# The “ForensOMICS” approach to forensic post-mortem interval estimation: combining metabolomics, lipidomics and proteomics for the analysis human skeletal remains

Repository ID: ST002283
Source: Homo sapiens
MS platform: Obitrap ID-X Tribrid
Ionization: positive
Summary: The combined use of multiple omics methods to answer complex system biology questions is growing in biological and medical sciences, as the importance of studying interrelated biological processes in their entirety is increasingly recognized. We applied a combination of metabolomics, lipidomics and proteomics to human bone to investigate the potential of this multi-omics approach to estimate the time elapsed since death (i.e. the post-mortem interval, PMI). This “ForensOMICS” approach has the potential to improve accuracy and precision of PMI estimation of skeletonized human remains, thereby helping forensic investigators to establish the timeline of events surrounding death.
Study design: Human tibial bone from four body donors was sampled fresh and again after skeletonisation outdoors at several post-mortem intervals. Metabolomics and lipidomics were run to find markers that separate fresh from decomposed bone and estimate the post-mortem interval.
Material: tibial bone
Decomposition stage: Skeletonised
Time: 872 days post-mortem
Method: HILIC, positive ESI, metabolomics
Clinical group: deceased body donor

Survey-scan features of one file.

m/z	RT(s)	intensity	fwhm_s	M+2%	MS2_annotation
126.0545	25	8.6e5	20	-	C6H8NO2+
126.0545	43	6.5e5	13	-	C6H8NO2+
126.0544	92	8.3e5	6	-	C6H8NO2+
721.5048	97	1.2e7	8	13
610.1823	97	2.4e6	4	41
684.2008	97	1.3e6	5	46
130.1585	97	6.4e5	9	-
647.4554	98	7.9e5	7	-
708.5094	99	1.2e7	6	12
536.1639	99	1.0e6	5	30
680.4782	99	2.9e7	7	11
663.4521	99	2.4e7	7	12
596.5230	100	2.0e6	3	11	C36H70NO5+
594.5075	100	1.6e6	5	-	C36H68NO5+
563.5010	100	5.7e5	3	-
173.4602	101	1.3e6	5	-
492.3229	101	8.3e5	4	-
674.4607	101	6.5e5	4	-
475.2962	101	5.2e5	4	-
338.3408	102	8.8e7	4	3	C22H44NO+
675.6746	102	4.2e7	3	12	C44H87N2O2+
612.5178	102	9.6e6	4	12
577.4809	102	8.3e6	4	12	C36H65O5+
617.4735	102	5.6e6	3	24
575.4652	102	5.0e6	8	-	C36H63O5+
610.5022	102	4.7e6	5	-	C36H68NO6+
615.4566	102	3.7e6	3	-
508.4559	102	3.4e6	5	-
538.4666	102	3.1e6	4	9
582.4925	102	2.9e6	3	81
592.4920	102	2.8e6	5	-
494.4406	102	2.7e6	4	-
549.4499	102	2.3e6	4	-
589.4442	102	2.0e6	12	-
626.5194	102	2.0e6	3	-
464.4300	102	2.0e6	4	-
698.5760	102	1.9e6	3	-
321.2398	102	1.9e6	4	-
530.3466	102	1.8e6	3	-
670.5451	102	1.7e6	4	-
631.4527	102	1.6e6	2	-
375.3465	102	1.6e6	5	-
654.5499	102	1.6e6	4	-
559.4706	102	1.6e6	4	-
450.4146	102	1.5e6	3	-
703.7060	102	1.5e6	2	-
742.6024	102	1.5e6	3	-
419.3726	102	1.4e6	4	-
685.4338	102	1.4e6	3	-
466.4092	102	1.4e6	5	-
420.4042	102	1.4e6	4	-
366.3727	102	1.4e6	4	-
507.2705	102	1.3e6	3	-
633.4671	102	1.3e6	3	-
723.6592	102	1.3e6	4	-
659.4802	102	1.3e6	3	-
637.4665	102	1.3e6	2	-
561.4857	102	1.2e6	4	-
608.4869	102	1.2e6	9	-
557.4556	102	1.2e6	4	-
321.3142	102	1.1e6	4	-
601.4795	102	1.1e6	4	-
643.4952	102	1.1e6	12	-
566.4979	102	9.4e5	4	99
433.3880	102	9.4e5	4	-
786.6284	102	9.0e5	3	-
599.4638	102	8.9e5	4	-
525.4541	102	8.8e5	7	-
712.5919	102	8.7e5	4	-
590.4765	102	8.5e5	7	-
361.3305	102	8.1e5	5	-
714.5710	102	8.1e5	4	-
629.4375	102	8.1e5	7	-
405.3569	102	8.0e5	4	-
551.4647	102	8.0e5	4	-
756.6178	102	7.9e5	3	-
610.5241	102	7.8e5	5	-
523.4348	102	7.6e5	4	-
340.3572	102	7.5e5	4	-
441.3547	102	7.2e5	5	-
800.6435	102	6.9e5	4	-
830.6549	102	6.4e5	4	-
566.4760	102	6.4e5	4	-
667.4729	102	6.4e5	4	-
455.3709	102	6.2e5	2	-
629.5160	102	6.2e5	9	-
586.5013	102	6.2e5	6	-
485.3804	102	6.2e5	5	-
408.3084	102	6.2e5	4	-
521.4187	102	6.1e5	6	-
499.3961	102	6.1e5	2	-
419.3147	102	6.0e5	4	-
786.5909	102	5.9e5	3	-
653.5447	102	5.7e5	2	-
902.6745	102	5.7e5	3	-
403.3776	102	5.7e5	4	-
726.5712	102	5.7e5	3	-
447.4038	102	5.4e5	5	-
668.5654	102	5.2e5	6	-
352.3569	102	5.2e5	2	-
543.3417	102	3.1e6	3	-
552.4820	102	3.1e6	7	-
480.4249	102	2.6e6	5	-
436.3989	102	2.0e6	5	-
651.4716	102	1.8e6	5	-
422.3835	102	8.6e5	7	-
392.3732	102	8.4e5	5	-
510.4351	102	7.3e5	6	-
613.4426	102	6.5e5	7	-
485.2889	103	9.4e6	5	6	C29H41O6+
502.3154	103	7.3e6	5	6
524.4507	103	2.5e6	7	-
267.1711	103	2.4e6	5	-
228.1950	103	1.7e6	4	-
336.3252	103	1.5e6	6	-
226.1794	103	1.3e6	4	-
323.2571	103	1.2e6	6	-
595.4912	103	1.1e6	7	-
627.5003	103	1.1e6	9	-
244.1900	103	8.9e5	4	-
398.3622	103	8.8e5	4	-
396.3465	103	8.3e5	9	-
354.3360	103	8.2e5	5	-
634.5753	103	7.2e5	3	-
211.1086	103	6.7e5	3	-
310.3095	103	6.3e5	5	-
555.4392	103	6.1e5	9	-
391.3416	103	5.4e5	3	-
173.1318	103	5.3e5	4	-
295.2259	104	6.2e7	5	2	C18H31O3+
277.2153	104	3.4e7	5	-
317.2078	104	9.6e6	6	-
319.2237	104	3.9e6	5	-
299.2571	104	3.2e6	4	-
179.1424	104	1.3e6	5	-
644.5071	104	1.3e6	9	-
333.2989	104	1.1e6	5	-
350.3257	104	8.8e5	4	-
209.1530	104	7.4e5	5	-	C13H21O2+
183.1373	104	7.4e5	5	-
352.3202	104	6.8e5	5	-	C22H42NO2+
305.2466	104	6.7e5	7	-
408.3678	104	5.6e5	7	-
573.4496	104	2.3e6	10	-
624.4816	104	2.0e6	8	-	C36H66NO7+
597.5104	104	1.4e6	7	-
628.5123	104	1.4e6	10	-
363.3097	106	5.6e5	5	-
547.4343	106	5.6e5	9	-
626.4967	106	2.6e6	11	-
394.3521	106	1.7e6	5	-
340.2839	106	1.3e6	5	-
593.4753	106	1.2e6	8	-	C36H65O6+
377.3257	106	9.8e5	5	-
607.4549	106	9.1e5	14	-
396.3102	106	8.5e5	6	-
328.3201	106	6.1e5	3	-
338.2680	106	5.4e5	7	-	C20H36NO3+
606.4708	106	5.3e5	10	-
279.2309	107	1.9e7	9	-
308.2210	107	1.5e7	5	-
297.2414	107	1.3e7	10	-
772.6121	107	9.2e6	6	12
728.5863	107	9.1e6	5	9
684.5601	107	7.4e6	5	8
335.2185	107	5.5e6	6	-
640.5341	107	5.3e6	6	6
293.2102	107	5.3e6	13	-	C18H29O3+
283.2622	107	5.1e6	6	-
700.5548	107	5.0e6	6	9
656.5289	107	4.9e6	6	8
330.2628	107	4.8e6	10	-
328.2835	107	4.5e6	5	-	C19H38NO3+
612.5027	107	4.2e6	3	-
482.4041	107	4.1e6	3	-
382.3312	107	3.7e6	5	-
337.2343	107	3.7e6	6	-
526.4298	107	3.6e6	5	-
596.5079	107	3.5e6	7	-
568.4766	107	3.5e6	5	8
438.3781	107	3.1e6	5	-
468.3883	107	2.8e6	4	-
354.2995	107	2.3e6	5	-
310.2730	107	2.2e6	5	-
512.4142	107	2.2e6	6	-
306.2054	107	2.2e6	4	-
642.4918	107	2.0e6	13	-	C36H68NO8+
424.3627	107	2.0e6	4	-
310.2366	107	2.0e6	6	-
591.4597	107	1.9e6	13	-
380.3154	107	1.9e6	7	-
315.2519	107	1.8e6	9	-	C18H35O4+
394.3309	107	1.6e6	6	-
333.2028	107	1.5e6	4	-
368.3155	107	1.4e6	6	-
314.2680	107	1.3e6	3	-
640.4764	107	1.2e6	11	-
609.4700	107	1.2e6	9	-
540.4457	107	1.1e6	3	-
342.2996	107	1.1e6	4	-	C20H40NO3+
312.2523	107	1.1e6	5	-
496.4197	107	1.1e6	5	-
443.3341	107	1.1e6	3	-
251.1997	107	1.1e6	8	-
344.2424	107	1.1e6	5	-
442.3154	107	1.0e6	5	-
452.3938	107	1.0e6	6	-
380.3368	107	9.4e5	5	-
353.2793	107	9.4e5	3	-	C20H37N2O3+
259.2047	107	8.8e5	9	-	C18H27O+
328.2471	107	8.7e5	13	-
428.3360	107	8.7e5	3	-
356.3153	107	7.0e5	5	-
155.1061	107	6.9e5	9	-
487.3597	107	6.8e5	2	-
346.2580	107	6.8e5	7	-
349.1980	107	6.8e5	4	-
746.5882	107	6.6e5	6	-
429.3183	107	6.5e5	4	-
376.2839	107	6.5e5	4	-
171.1010	107	6.4e5	5	-
604.4550	107	6.0e5	7	-
267.1946	107	5.8e5	3	-
249.2205	107	5.7e5	5	-
197.1165	107	5.6e5	5	-
486.3781	107	5.5e5	6	-
702.4974	107	5.5e5	5	-
451.3409	107	5.4e5	12	-
392.3154	107	5.3e5	5	-
350.2662	107	5.2e5	4	-
265.2517	107	1.4e6	6	-
584.4713	107	7.0e5	5	-
290.2104	107	6.2e5	5	-
173.4612	108	1.4e6	7	-
366.2998	108	7.3e5	8	-
356.2788	108	6.8e5	8	-
716.4344	108	6.4e5	5	-
608.4565	108	5.4e5	9	-
500.3571	108	6.1e5	9	-
611.4849	108	5.6e5	9	-
470.3829	108	5.5e5	8	-
656.4712	108	5.3e5	10	-
513.4171	109	6.1e5	6	-
502.3728	109	5.8e5	8	-
860.6639	110	8.8e6	6	14
816.6382	110	8.6e6	6	14
788.6067	110	5.1e6	7	10
744.5811	110	5.0e6	6	-
570.4558	110	2.4e6	5	-
556.4402	110	1.9e6	6	-
614.4818	110	1.7e6	5	-
600.4664	110	1.3e6	5	-
658.5085	110	1.2e6	6	30
865.6193	110	8.9e5	3	-
605.4389	110	7.8e5	8	-
909.6455	110	7.5e5	3	-
777.5685	110	7.2e5	5	-
821.5935	110	6.9e5	3	-
467.3355	110	6.3e5	10	-
674.4815	110	5.7e5	10	-
904.6900	110	8.0e6	8	16
832.6329	110	5.5e6	7	12
322.2001	110	4.1e6	7	-	C18H28NO4+
395.3624	110	1.6e6	6	-
324.2522	110	9.1e5	7	-
658.4852	110	7.8e5	7	-
644.4939	110	7.5e5	5	-
304.1896	110	6.8e5	7	-
345.2427	110	5.7e5	10	-
760.4608	110	5.6e5	6	-
688.5182	111	7.2e5	7	-
286.2367	111	6.6e5	7	-
804.4866	111	6.1e5	7	-
327.2308	111	6.1e5	6	-
329.2471	111	5.3e5	8	-
483.3753	112	4.0e6	6	-
410.2894	112	1.0e6	11	-
638.9707	112	7.8e5	5	-
659.4796	112	6.8e6	5	-
342.2630	112	2.3e6	7	-	C19H36NO4+
430.3304	112	8.2e5	4	-
228.1949	112	8.1e5	5	-
948.7163	113	7.3e6	8	17
681.4921	113	6.7e6	5	-
496.8747	113	7.1e5	4	-
848.5123	113	5.5e5	7	-
505.3884	114	1.2e7	5	-
992.7424	114	9.4e6	3	16
703.5052	114	6.1e6	4	-
920.6848	114	5.9e6	6	16
725.5185	114	5.3e6	5	-
876.6586	114	5.3e6	8	15
645.4637	114	4.2e6	5	-
623.4505	114	4.1e6	5	-
314.2312	114	9.4e5	9	-
702.5335	114	8.4e5	7	-
426.3207	114	7.3e5	12	-	C24H44NO5+
892.5385	114	6.5e5	7	-
732.5442	114	5.8e5	6	-
428.3150	114	5.7e5	3	-
746.5597	114	5.4e5	8	-
527.4011	114	1.8e7	4	-
964.7110	114	5.3e6	4	18
667.4768	114	3.5e6	4	-
689.4895	114	3.1e6	4	-
469.3596	114	2.8e6	5	-
272.2210	114	1.1e6	6	-
449.3251	114	1.0e6	9	-
326.2678	114	8.4e5	8	-	C19H36NO3+
402.2994	114	7.0e5	3	-
303.2308	114	5.7e5	14	-
226.1429	114	5.6e5	5	-
491.3728	115	8.3e6	4	-
299.2570	115	6.3e6	6	-	C18H35O3+
747.5316	115	4.0e6	4	-
311.2206	115	3.6e6	19	-	C18H31O4+
769.5444	115	3.5e6	5	-
711.5030	115	2.6e6	6	-
281.2465	115	2.0e6	7	-
263.2360	115	2.0e6	7	-	C18H31O+
309.2049	115	1.9e6	14	-
317.2676	115	1.9e6	6	-	C18H37O4+
291.1945	115	1.6e6	14	-	C18H27O3+
518.8878	115	1.0e6	3	-
412.3050	115	8.3e5	12	-
414.3206	115	7.6e5	10	-
269.2101	115	7.3e5	7	-
540.9006	115	7.2e5	3	-
229.1426	115	6.7e5	6	-
264.2394	115	6.5e5	4	-
700.4246	115	6.2e5	7	-
398.2893	115	5.9e5	3	-
339.2514	115	5.5e5	8	-
549.4141	115	2.5e7	4	-
513.3856	115	1.2e7	4	-
791.5572	115	2.3e6	5	-
733.5159	115	2.1e6	5	-
755.5288	115	1.7e6	5	-
329.2312	115	1.3e6	8	-	C18H33O5+
548.3919	115	1.1e6	6	-
533.7164	115	9.5e5	6	-
301.2152	115	8.2e5	9	-
362.2529	115	7.1e5	6	-
571.4271	116	3.1e7	5	-
258.2055	116	7.9e6	6	-	C14H28NO3+
240.1950	116	2.9e6	6	-
814.0719	116	1.3e6	5	-
324.2158	116	1.1e6	10	-	C18H30NO4+
836.0850	116	1.1e6	6	-
563.0669	116	9.3e5	6	-
394.3309	116	9.1e5	4	-
392.3153	116	7.4e5	4	-
562.9143	116	6.7e5	4	-
521.3255	116	5.9e5	6	-
535.3987	116	1.3e7	4	-
777.5424	116	1.3e6	4	-
857.5960	116	9.7e5	5	-
577.7421	116	8.6e5	7	-
584.9270	116	5.9e5	5	-
593.4403	117	3.7e7	4	-
557.4116	117	2.1e7	3	-
835.5836	117	1.3e6	5	-
292.1897	117	9.7e5	6	-	C17H26NO3+
378.2998	117	8.6e5	7	-	C23H40NO3+
606.9399	117	8.1e5	4	-
821.5673	117	7.8e5	3	-
592.4181	117	6.3e5	6	-
539.0479	117	6.0e5	5	-
553.7232	117	5.9e5	5	-
637.4663	118	5.6e7	4	-
615.4532	118	5.2e7	3	-
579.4246	118	2.7e7	3	-
313.2363	118	1.1e7	8	2	C18H33O4+
813.5704	118	1.5e6	6	-
788.4766	118	1.0e6	5	-
799.5548	118	9.9e5	4	-
744.4509	118	9.3e5	5	-
858.0982	118	9.1e5	4	-
543.3385	118	8.5e5	4	-
578.0767	118	8.0e5	6	-
366.2999	118	7.2e5	5	-	C22H40NO3+
879.6092	118	6.3e5	3	-
901.6229	118	5.9e5	3	-
607.0931	118	5.3e5	5	-
565.3518	119	9.6e5	5	-
628.9531	119	6.3e5	3	-
483.3305	119	5.9e5	8	-
650.9662	119	5.7e5	4	-
659.4794	120	5.8e7	4	-
601.4376	120	2.5e7	4	-
244.1899	120	4.3e6	5	-	C13H26NO3+
226.1794	120	1.8e6	4	-
173.4590	120	1.4e6	2	-
587.3645	120	1.1e6	3	-
639.4722	120	9.7e5	5	-
354.2631	120	8.6e5	9	-	C20H36NO4+
672.9804	120	5.5e5	5	-
430.3300	120	5.5e5	3	-
681.4921	120	5.5e7	4	-
623.4506	120	3.1e7	3	-
